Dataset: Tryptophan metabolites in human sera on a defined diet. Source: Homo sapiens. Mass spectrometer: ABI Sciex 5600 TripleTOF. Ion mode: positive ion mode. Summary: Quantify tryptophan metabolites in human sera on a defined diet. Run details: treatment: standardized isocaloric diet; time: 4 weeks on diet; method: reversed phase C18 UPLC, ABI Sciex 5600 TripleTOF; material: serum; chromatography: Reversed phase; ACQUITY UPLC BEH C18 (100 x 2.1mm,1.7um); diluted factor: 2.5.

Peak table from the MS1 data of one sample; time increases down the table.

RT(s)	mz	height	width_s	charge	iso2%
527	109.073	1.4e2	18	-	-
527	366.278	1.4e2	14	-	-
527	327.118	1.4e2	16	-	-
527	74.065	1.3e2	34	-	-
527	85.001	1.0e2	32	-	-
527	107.959	1.0e2	34	-	-
527	98.069	7.4e1	32	-	-
527	138.067	5.0e1	14	-	-
529	376.165	7.0e2	14	-	-
529	295.187	5.8e2	16	-	-
529	253.170	4.7e2	9	-	-
529	139.020	1.7e2	14	-	-
529	367.343	1.5e2	18	-	-
529	370.401	1.2e2	21	-	-
531	464.248	7.2e2	9	-	-
531	209.102	1.5e2	21	-	-
531	131.130	9.6e1	39	-	-
534	315.215	3.0e2	18	-	-
534	255.185	1.8e2	21	-	-
534	170.135	1.4e2	21	-	-
536	352.354	5.0e2	39	1	-
536	237.134	4.3e2	16	-	-
536	209.138	4.1e2	11	-	-
536	141.972	3.4e2	97	-	-
536	251.155	1.8e2	62	-	-
536	210.136	1.8e2	12	-	-
536	355.151	1.7e2	23	-	-
536	234.008	1.6e2	103	-	-
536	178.141	1.1e2	62	-	-
536	152.086	1.0e2	34	-	-
536	186.003	1.0e2	34	-	-
536	164.158	7.9e1	18	-	-
538	172.151	3.9e2	9	1	-
538	333.256	3.6e2	16	-	-
538	171.096	9.0e1	18	-	-
538	137.074	7.2e1	18	-	-
538	91.512	7.1e1	23	-	-
538	115.098	5.7e1	16	-	-
541	113.973	4.8e2	21	-	-
541	173.096	4.4e2	28	-	-
541	279.127	4.3e2	14	-	-
541	419.312	4.2e2	16	-	-
541	190.953	3.9e2	25	-	-
541	143.972	3.7e2	41	-	-
541	141.004	3.7e2	23	-	-
541	208.966	3.7e2	28	-	-
541	123.064	3.5e2	9	-	-
541	84.966	3.5e2	21	-	-
541	91.061	3.0e2	14	-	-
541	108.089	2.9e2	30	-	-
541	221.178	2.5e2	11	-	-
541	188.075	2.4e2	46	-	-
541	110.018	2.4e2	11	-	-
541	123.126	2.3e2	14	-	-
541	297.203	2.2e2	16	-	-
541	102.021	2.2e2	9	-	-
541	157.982	2.1e2	71	-	-
541	311.183	2.0e2	14	-	-
541	137.108	1.8e2	9	-	-
541	197.136	1.7e2	18	-	-
541	115.950	1.6e2	21	-	-
541	184.904	1.6e2	14	-	-
541	122.975	1.6e2	32	-	-
541	128.982	1.5e2	21	-	-
541	94.072	1.4e2	41	-	-
541	144.998	1.4e2	16	-	-
541	126.067	1.4e2	34	-	-
541	167.091	1.3e2	18	-	-
541	281.205	1.3e2	23	-	-
541	275.918	1.3e2	18	-	-
541	111.126	1.2e2	11	-	-
541	154.102	1.1e2	28	-	-
541	96.052	1.0e2	21	-	-
541	90.954	9.7e1	30	-	-
541	171.168	8.3e1	37	-	-
541	197.175	8.1e1	11	-	-
541	157.099	8.0e1	16	-	-
541	158.097	7.2e1	23	-	-
541	223.087	5.7e1	23	-	-
543	147.130	4.9e2	11	-	-
543	61.043	2.9e2	21	-	-
543	121.111	2.0e2	9	-	-
543	397.327	1.9e2	14	-	-
543	157.138	1.9e2	18	-	-
543	81.076	1.8e2	30	-	-
543	151.090	9.8e1	28	-	-
543	56.015	5.2e1	18	-	-
545	253.170	7.8e2	14	-	-
545	240.183	6.8e2	11	-	-
545	165.144	6.6e2	11	-	-
545	279.153	4.5e2	14	-	-
545	239.116	4.4e2	44	-	-
545	325.200	3.4e2	11	-	-
545	213.171	3.2e2	39	-	-
545	127.051	2.8e2	16	-	-
545	95.093	2.7e2	11	-	-
545	213.133	2.6e2	9	-	-
545	138.994	2.4e2	16	-	-
545	239.169	2.2e2	23	-	-
545	85.071	2.1e2	11	-	-
545	181.141	2.1e2	11	-	-
545	175.994	2.0e2	14	-	-
545	90.514	2.0e2	32	-	-
545	195.140	2.0e2	23	-	-
545	305.193	1.9e2	21	-	-
545	403.138	1.7e2	16	-	-
545	145.969	1.7e2	87	-	-
545	172.996	1.6e2	30	-	-
545	145.063	1.5e2	21	-	-
545	105.079	1.4e2	34	-	-
545	169.104	1.4e2	21	-	-
545	247.918	1.3e2	16	-	-
545	129.081	1.3e2	32	-	-
545	158.019	1.3e2	32	-	-
545	111.054	1.2e2	14	-	-
545	81.944	1.1e2	11	-	-
545	225.983	1.1e2	44	-	-
545	137.145	1.0e2	16	-	-
545	97.072	8.2e1	51	-	-
545	185.112	8.1e1	18	-	-
545	219.126	7.5e1	18	-	-
545	209.960	6.9e1	16	-	-
545	186.241	6.5e1	18	-	-
545	141.066	6.0e1	23	-	-
547	277.173	5.2e2	16	-	-
547	195.119	2.9e2	16	-	-
547	257.168	1.6e2	28	-	-
547	258.130	7.9e1	14	-	-
547	67.032	7.3e1	18	-	-
547	133.040	6.7e1	18	-	-
547	141.082	5.6e1	30	-	-
550	236.968	2.4e2	39	-	-
550	249.136	1.0e2	25	-	-
550	207.125	8.3e1	23	-	-
550	225.175	7.6e1	37	-	-
550	118.949	5.7e1	21	-	-
550	154.982	4.6e1	21	-	-
552	211.122	2.0e2	28	-	-
552	112.086	5.7e1	25	-	-
554	119.096	5.3e2	11	-	-
554	281.168	3.3e2	34	-	-
554	179.124	2.0e2	28	-	-
554	241.130	1.6e2	18	-	-
554	221.140	1.4e2	60	-	-
554	125.978	1.3e2	28	-	-
554	176.989	1.2e2	25	-	-
554	219.922	1.0e2	7	-	-
554	283.149	8.0e1	28	-	-
554	149.074	5.3e1	14	-	-
557	292.221	5.2e2	9	-	-
557	297.252	3.4e2	21	-	-
557	128.963	3.2e2	34	-	-
557	339.305	2.3e2	23	-	-
557	101.948	1.1e2	97	-	-
557	137.074	1.0e2	32	-	-
557	143.049	6.2e1	48	-	-
559	335.165	6.8e2	32	-	-
559	273.200	6.6e2	18	-	-
559	255.188	6.0e2	9	-	-
559	136.074	5.6e2	34	-	-
559	213.137	4.6e2	18	-	-
559	167.160	4.1e2	14	-	-
559	236.964	4.0e2	39	-	-
559	114.981	3.7e2	103	-	-
559	441.354	3.6e2	16	-	-
559	463.346	3.5e2	14	-	-
559	220.133	3.5e2	21	-	-
559	114.101	3.3e2	64	-	-
559	241.136	2.6e2	25	-	-
559	243.182	2.5e2	21	-	-
559	233.141	2.4e2	21	-	-
559	167.934	2.3e2	11	-	-
559	132.015	2.2e2	9	-	-
559	110.070	2.2e2	14	-	-
559	116.984	2.1e2	16	-	-
559	235.122	2.0e2	23	-	-
559	159.131	1.6e2	11	-	-
559	86.066	1.4e2	80	-	-
559	199.121	1.3e2	18	-	-
559	131.962	1.1e2	32	-	-
559	100.940	1.1e2	71	-	-
559	152.084	1.0e2	14	-	-
559	209.101	9.6e1	23	-	-
559	139.088	9.6e1	28	-	-
559	86.102	9.0e1	44	-	-
559	177.072	8.6e1	21	-	-
561	195.156	1.7e2	11	-	-
564	167.088	1.6e2	16	-	-
564	135.057	9.1e1	23	-	-
564	171.166	8.5e1	21	-	-
566	319.236	6.1e2	14	-	-
566	315.214	5.7e2	12	-	-
566	87.051	4.6e2	9	-	-
566	241.169	4.3e2	14	-	-
566	183.122	3.1e2	9	-	-
566	171.015	1.2e2	76	-	-
568	145.943	6.6e2	67	-	-
568	187.081	3.7e2	18	-	-
568	302.172	2.4e2	9	-	-
568	313.180	2.2e2	46	-	-
